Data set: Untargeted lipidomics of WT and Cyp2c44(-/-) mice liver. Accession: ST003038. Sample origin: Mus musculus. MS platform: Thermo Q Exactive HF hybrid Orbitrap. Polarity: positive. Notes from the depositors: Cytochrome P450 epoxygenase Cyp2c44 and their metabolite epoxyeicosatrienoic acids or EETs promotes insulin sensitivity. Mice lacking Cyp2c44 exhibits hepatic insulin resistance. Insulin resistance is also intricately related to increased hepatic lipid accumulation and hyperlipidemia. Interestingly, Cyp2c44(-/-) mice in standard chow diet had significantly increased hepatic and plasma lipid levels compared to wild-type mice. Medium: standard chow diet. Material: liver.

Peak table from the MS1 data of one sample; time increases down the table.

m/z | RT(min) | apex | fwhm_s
419.349 | 7.54 | 3.1e6 | 5
554.514 | 7.54 | 3.1e6 | 6
437.362 | 7.54 | 1.8e6 | 4
537.488 | 7.54 | 1.5e6 | 5
621.459 | 7.54 | 1.1e6 | 21
918.573 | 7.54 | 1.0e6 | 4
812.544 | 7.55 | 5.8e6 | 4
880.571 | 7.55 | 5.5e6 | 5
816.539 | 7.55 | 3.5e6 | 4
585.431 | 7.55 | 2.9e6 | 3
865.579 | 7.55 | 2.3e6 | 8
776.234 | 7.55 | 1.7e6 | 4
903.585 | 7.55 | 1.4e6 | 4
401.341 | 7.55 | 9.8e5 | 4
559.414 | 7.57 | 2.5e6 | 4
714.505 | 7.57 | 1.7e6 | 5
536.467 | 7.57 | 1.4e6 | 4
608.561 | 7.57 | 1.2e6 | 10
539.445 | 7.58 | 5.7e6 | 11
337.274 | 7.58 | 4.9e6 | 4
819.519 | 7.58 | 3.6e6 | 4
830.498 | 7.58 | 2.9e6 | 4
814.524 | 7.58 | 1.8e6 | 3
760.513 | 7.58 | 1.4e6 | 13
796.514 | 7.60 | 9.3e6 | 7
788.524 | 7.60 | 5.8e6 | 5
301.216 | 7.60 | 5.7e6 | 9
606.448 | 7.60 | 4.8e6 | 5
209.153 | 7.60 | 3.2e6 | 6
738.508 | 7.60 | 2.6e6 | 8
312.326 | 7.60 | 2.3e6 | 4
870.548 | 7.60 | 1.3e6 | 7
221.154 | 7.60 | 1.3e6 | 20
750.509 | 7.60 | 1.3e6 | 10
766.503 | 7.60 | 1.2e6 | 13
568.421 | 7.60 | 1.2e6 | 5
775.535 | 7.60 | 9.5e5 | 8
698.485 | 7.60 | 8.9e5 | 19
764.523 | 7.61 | 3.9e6 | 14
413.801 | 7.61 | 2.1e6 | 4
